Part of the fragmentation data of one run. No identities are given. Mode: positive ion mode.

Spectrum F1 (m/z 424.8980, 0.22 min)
> 20 %: 96.9208	232.9029	288.9264	381.0284
5–20 %: 90.9792	98.9204	169.9740	199.9927	218.9183	220.0635	220.9358	222.8680	226.9537	298.8624

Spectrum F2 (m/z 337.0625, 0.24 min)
> 20 %: 337.0633
5–20 %: 204.0259	247.0717	279.0570
≤ 5 %: 132.0059	160.0355	175.0451	203.0786	217.0597	221.0889	233.0562	261.0451	280.0589	293.0758

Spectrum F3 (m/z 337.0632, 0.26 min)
> 20 %: 337.0629
5–20 %: 203.0774	204.0250	279.0568
≤ 5 %: 132.0033	138.0532	146.0185	160.0344	178.0087	221.0485	221.0929	233.0542	247.0672	261.0474

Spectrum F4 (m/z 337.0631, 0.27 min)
> 20 %: 337.0634
5–20 %: 203.0787	204.0258	279.0567
≤ 5 %: 132.0020	138.0538	146.0187	175.0471	178.0108	217.0572	233.0515	247.0694	261.0494	280.0576

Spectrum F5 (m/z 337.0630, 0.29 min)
> 20 %: 337.0629
5–20 %: 203.0765	204.0264	279.0615
≤ 5 %: 132.0037	146.0188	160.0346	175.0455	178.0098	217.0567	233.0541	235.0673	247.0602	293.0800

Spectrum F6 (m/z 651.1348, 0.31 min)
> 20 %: 315.0814	359.0435	651.1328
5–20 %: 316.0790	360.0423
≤ 5 %: 257.0721	269.0584	293.1092	317.0876	353.0463	355.0275	357.0129	359.1133	361.0628

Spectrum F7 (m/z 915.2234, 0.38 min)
> 20 %: 331.0503	623.1356	624.1417
5–20 %: 293.0991	315.0790	332.0513	333.0552	337.0591	349.0564	625.1435
≤ 5 %: 269.0459	629.1547	645.1315	661.0854

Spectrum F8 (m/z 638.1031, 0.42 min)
> 20 %: 293.0977
5–20 %: 160.0611	215.0305	261.0476	294.0995	331.0457	349.0206
≤ 5 %: 143.1836	161.0616	247.0883	263.3238	315.0620	326.1276	346.0265

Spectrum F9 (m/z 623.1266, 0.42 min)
> 20 %: 331.0468	540.0069	623.1325
5–20 %: 225.0558	269.9369	287.0532	305.0692	329.9599	331.9565	332.0525	349.0575	476.0023	477.9894	558.0164

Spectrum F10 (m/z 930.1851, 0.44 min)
> 20 %: 293.0995	638.0926
5–20 %: 160.0613	294.1037	295.1051	315.0808	351.0138	353.0296	645.1108	683.0670
≤ 5 %: 338.0629	346.0244	349.0088	639.2704

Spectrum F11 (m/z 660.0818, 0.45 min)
> 20 %: 315.0791
5–20 %: 162.9052	299.0281	316.0764	343.0116	528.0503
≤ 5 %: 294.1588	380.0456	420.0938	427.0090	539.0391	548.0656

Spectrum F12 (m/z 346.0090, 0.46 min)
> 20 %: 182.0827	229.9951	258.0344	302.0247	303.0285	346.0085
5–20 %: 112.0993	130.0481	143.9729	186.0426	243.0070	258.0775	300.0311	317.0645

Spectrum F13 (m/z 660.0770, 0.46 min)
> 20 %: 315.0793
5–20 %: 316.0916	317.0849	444.0608
≤ 5 %: 182.0501	281.0095	315.0094	375.0191	388.0197	462.0603	527.0909	546.0703	547.0617	559.0837

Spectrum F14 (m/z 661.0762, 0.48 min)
> 20 %: 315.0793
5–20 %: 316.0847	369.0008	661.0767
≤ 5 %: 315.3191	315.3800	326.9883	334.9212	377.0057	418.9985	468.0824	527.0928	528.0435	562.0405

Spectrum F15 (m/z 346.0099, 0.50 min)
> 20 %: 302.0234	303.0207	346.0079
5–20 %: 100.9711	113.1068	114.9348	132.9785	136.0701	155.0128	182.0790	186.0076	202.0043	243.0115	344.0213

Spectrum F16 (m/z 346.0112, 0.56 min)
> 20 %: 112.0976	152.0317	302.0206	346.0129
5–20 %: 89.9409	90.9491	138.9733	139.9912	142.9988	157.0067	174.9515	231.0050	303.0285	344.1241

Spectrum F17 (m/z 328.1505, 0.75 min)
> 20 %: 264.1256	310.1295
5–20 %: 90.9218	149.0572	163.1002	178.0854	265.1246	292.0436	292.1195	311.1382	312.1332	328.1484
≤ 5 %: 190.0860	245.1028

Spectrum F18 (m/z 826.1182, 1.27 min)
> 20 %: 188.0704	203.0526	205.0954	622.0324	644.0071
5–20 %: 289.9403	396.0187	454.9072	584.9788	623.0292	645.0120	666.9670	696.7058	729.9631

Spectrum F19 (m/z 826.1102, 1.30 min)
> 20 %: 188.0735	205.0999	622.0283	623.0355	644.0078
5–20 %: 194.1193	416.9603	473.9284	620.0519	645.0193	663.8798	673.8340	700.4590	716.7918

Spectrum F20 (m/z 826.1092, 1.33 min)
> 20 %: 622.0273
5–20 %: 188.0710	203.0547	205.1023	531.0671	547.0471	560.4048	594.2973	622.0938	623.0362	644.0143	738.9916
≤ 5 %: 452.7421	644.9930

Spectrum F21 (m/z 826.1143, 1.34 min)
> 20 %: 188.0726	205.0987	622.0338	623.0347
5–20 %: 189.0731	249.0650	269.9396	397.9731	420.7713	445.0157	644.0119	645.0266	662.9102	742.3069

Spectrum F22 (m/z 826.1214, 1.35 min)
> 20 %: 205.0988	622.0261
5–20 %: 188.0700	203.0539	227.0797	477.9969	540.0117	621.9567	623.0438	623.9042	624.0656	644.0164	646.8359	709.8987

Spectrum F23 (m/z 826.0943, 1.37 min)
> 20 %: 205.1001	622.0270	623.0292
5–20 %: 188.0703	227.0752	270.0015	322.8343	488.9236	558.0129	621.9362	644.0071	766.3461
≤ 5 %: 295.0251	787.1669

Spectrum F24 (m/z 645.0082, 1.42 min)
> 20 %: 150.9796	227.0807	250.0654	471.4667	517.8881	533.7932	622.0315	645.0051
5–20 %: 456.9942	636.7214

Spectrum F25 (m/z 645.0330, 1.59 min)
> 20 %: 350.9860	359.0915	382.8675	463.9402	468.9615	474.3301	550.8753	568.6861	596.8173	602.9348	617.9204

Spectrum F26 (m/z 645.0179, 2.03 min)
> 20 %: 80.9493	175.0354	211.1205	223.0286	287.0496	309.0454	408.9689	433.3033	645.0145

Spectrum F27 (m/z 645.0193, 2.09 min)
> 20 %: 188.9185	314.9363	394.9021	436.8700	437.9965	460.8467	468.9763	510.9226	522.8710	578.6735	624.8081	624.9601	626.9120	645.0238

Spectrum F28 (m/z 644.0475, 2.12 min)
> 20 %: 135.0013	274.1355	302.9999	393.0908	409.0500	438.9075	440.7176	460.8377	512.9228	549.9599	582.7984	598.6615	613.9094	635.3984

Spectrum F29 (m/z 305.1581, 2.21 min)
> 20 %: 305.1569
5–20 %: 90.9731	136.9659	221.9191	260.9586

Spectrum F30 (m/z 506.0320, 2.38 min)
> 20 %: 129.1021	506.0318
5–20 %: 110.0715	171.1348	175.1203	256.1992	398.7565	401.2836	429.7583	448.3050	462.5226	481.2693	492.0417	501.7689

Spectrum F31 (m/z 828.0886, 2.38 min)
> 20 %: 828.0904
5–20 %: 217.0891	456.2596	644.9888	726.7332	733.2717	767.6865	769.4216	803.2816	810.7319	821.1323	825.0426	825.2538	826.4205

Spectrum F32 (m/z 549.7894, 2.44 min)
> 20 %: 549.7870
5–20 %: 110.0741	296.1522	324.1474
≤ 5 %: 83.0594	158.0944	159.0920	170.0601	175.1178	224.0469	271.1788	288.1429	481.7609	540.7839

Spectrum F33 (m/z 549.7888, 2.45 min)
> 20 %: 549.7885
5–20 %: 110.0735	159.0921	296.1522	324.1423
≤ 5 %: 86.0942	112.0841	138.0677	160.0970	169.0772	175.1198	324.0766	325.1535	540.7822

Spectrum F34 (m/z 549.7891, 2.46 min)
> 20 %: 110.0714	324.1490	549.7899
5–20 %: 175.1227	257.1495	296.1537
≤ 5 %: 116.0601	159.0910	189.0860	226.1596	237.0933	279.1287	298.1469	307.1244

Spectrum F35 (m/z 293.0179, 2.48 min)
> 20 %: 160.0634	293.0180
5–20 %: 132.0695	202.1110	203.9669	271.0487

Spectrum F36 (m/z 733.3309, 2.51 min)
> 20 %: 242.0802	445.2502	733.3372
5–20 %: 243.1319	277.0794	388.2220	389.1294	574.2941	590.7952	611.2819	632.8032	645.3245	676.5118	708.2517

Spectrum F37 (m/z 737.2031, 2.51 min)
> 20 %: 645.3344	708.2479	733.3284	733.8347	734.3339	734.8401
5–20 %: 90.9775	182.0833	389.1366	446.1602	458.1920	574.2539	574.2943	613.1383

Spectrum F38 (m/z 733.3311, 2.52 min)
> 20 %: 645.3325	733.3317
5–20 %: 165.0588	187.0743	203.0631	237.1025	239.1127	353.1396	389.1307	506.9236	567.7538	574.2990	646.3255	690.2335

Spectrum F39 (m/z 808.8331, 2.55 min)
> 20 %: 808.8365
5–20 %: 120.0036	238.0842	331.2078	388.2346	399.4710	445.2499	526.9931	540.1457	545.9572	690.2452	737.6610	758.4097	759.8394

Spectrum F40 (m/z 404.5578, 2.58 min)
> 20 %: 86.0947	166.0603	175.1183	251.1533	288.2023	401.2892	402.2923
5–20 %: 130.0660	158.0901	159.0790	201.1512	254.1486	284.1910	313.1649

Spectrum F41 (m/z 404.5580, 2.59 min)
> 20 %: 86.0968	131.0818	156.1181	235.0678	251.1522	252.1571	271.1768	272.1577	288.2033	327.1586	339.6704	349.1696	401.3014	402.2969

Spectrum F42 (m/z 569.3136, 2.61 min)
> 20 %: 569.3138
5–20 %: 247.0772	266.8706	266.9037	354.8866	374.8976	376.9301	415.9465	416.8051	421.9896	427.9261	449.0140	527.9754

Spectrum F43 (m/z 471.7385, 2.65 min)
> 20 %: 86.0965	132.1017
5–20 %: 87.0982	110.0722	159.0913	169.0836	173.1294	222.0941	245.1859	296.1478	324.1447	349.6519	397.1893	453.1938

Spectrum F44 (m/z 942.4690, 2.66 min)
> 20 %: 811.3766	942.4609
5–20 %: 80.9465	159.0922	255.1588	358.8212	524.8160	569.0934	590.9241	600.7933	617.6668	644.0101	878.4905	884.5604

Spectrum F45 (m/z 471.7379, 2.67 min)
> 20 %: 86.0946	132.1027	296.1515
5–20 %: 87.0997	171.0834	173.1336	245.1876	279.1259	297.1498	324.1470	332.2193	349.6649	397.1836	453.1912

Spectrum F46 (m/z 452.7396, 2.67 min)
> 20 %: 120.0776	127.0858	175.0758	178.1048	202.1177	209.1722	226.1889	263.1394	327.2479	336.2442	435.3309	437.3333	444.2180	452.7381

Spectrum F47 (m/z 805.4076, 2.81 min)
> 20 %: 805.4102
5–20 %: 159.0947	359.2000	428.1914	461.9610	498.2444	539.3364	567.2580	616.2548	618.8803	656.3013	657.3380	701.0460	704.9655

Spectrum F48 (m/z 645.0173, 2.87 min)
> 20 %: 227.1043	243.1373	280.8870	290.9461	291.1843	300.1077	360.9979	401.9303	408.8653	418.4482	498.8267	521.0296	588.9299	642.3540

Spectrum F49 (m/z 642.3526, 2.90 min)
> 20 %: 96.9221	135.0093	149.1317	256.9629	315.1201	332.9563	355.2561	359.1253	387.2243	412.2859	448.3252	554.8861	611.7783	640.2540

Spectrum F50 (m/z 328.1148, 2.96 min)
> 20 %: 328.1139
5–20 %: 118.0853	120.0797	180.0527	182.0535	186.9481	200.9544	216.0310	244.9285	255.1109	271.9546	285.2652	295.1325	314.0765

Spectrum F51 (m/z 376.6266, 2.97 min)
> 20 %: 149.0724	150.0905	152.9992	166.0878	230.0587	307.1125
5–20 %: 130.0473	135.0075	151.9626	299.1262	303.1166	314.1141	316.1181	329.0994

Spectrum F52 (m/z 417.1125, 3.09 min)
> 20 %: 228.0334	246.0444	264.0566	417.1097
5–20 %: 197.0139	229.0404	247.0558
≤ 5 %: 86.0946	181.0863	184.0421	230.0316	231.0253	241.1003	250.0432

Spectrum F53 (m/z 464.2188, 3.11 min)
> 20 %: 464.2211
5–20 %: 163.1075	168.1071	228.0282	228.1244	231.1774	269.1388	288.1611	297.1246	298.1269	299.1453	402.1786	404.1973
≤ 5 %: 310.7499

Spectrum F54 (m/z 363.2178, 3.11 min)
> 20 %: 361.2080	363.2222
5–20 %: 121.0718	147.1204	151.1031	168.0994	214.0510	234.0674	249.0219	269.1924	298.1497	319.1743	327.1953	329.0244

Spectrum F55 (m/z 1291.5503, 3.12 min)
> 20 %: 85.0269	126.0551	138.0565	168.0639	204.0885	274.0925	292.1049	366.1402	1171.5114	1219.9073	1224.2584	1266.7968	1280.5931	1282.6255

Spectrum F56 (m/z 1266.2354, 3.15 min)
> 20 %: 138.0582	204.0910	274.0962	366.1410	1117.3595	1153.5352	1222.6256	1256.2953	1257.7268	1260.9207	1262.6169	1262.9574	1263.5613	1264.5121

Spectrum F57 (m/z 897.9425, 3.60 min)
> 20 %: 86.0977	120.0812	138.0553	168.0648	204.0901	256.0821	274.0948	275.0935	285.1570	292.1084	366.1397	775.0549	892.6000
5–20 %: 657.2360

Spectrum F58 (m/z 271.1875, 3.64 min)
> 20 %: 271.1902
5–20 %: 235.9623
≤ 5 %: 93.0695	195.1392	227.1757	244.0359

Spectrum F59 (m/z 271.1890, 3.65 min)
> 20 %: 177.1287	271.1907
5–20 %: 86.9895	131.0872	162.0898	172.9731	186.1427	187.9495	195.0593	197.1398	256.2610

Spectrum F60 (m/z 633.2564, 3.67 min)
> 20 %: 299.1412	633.2562
5–20 %: 190.0873	227.1242	263.0873	287.1364	300.1448	343.1548	427.1517	428.1537	429.1756	438.4167	443.1488	615.2382

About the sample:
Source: Homo sapiens
Mass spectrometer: maXis
Preparation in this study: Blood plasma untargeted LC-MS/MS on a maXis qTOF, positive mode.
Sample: time: 480 min after dosing; method: LC-MS/MS positive mode maXis; material: blood plasma; clinical group: after antibiotics; treatment: probe drugs (omeprazole, dextromethorphan, caffeine, midazolam)
Dataset: INN - Drug Metabolism Blood
MassIVE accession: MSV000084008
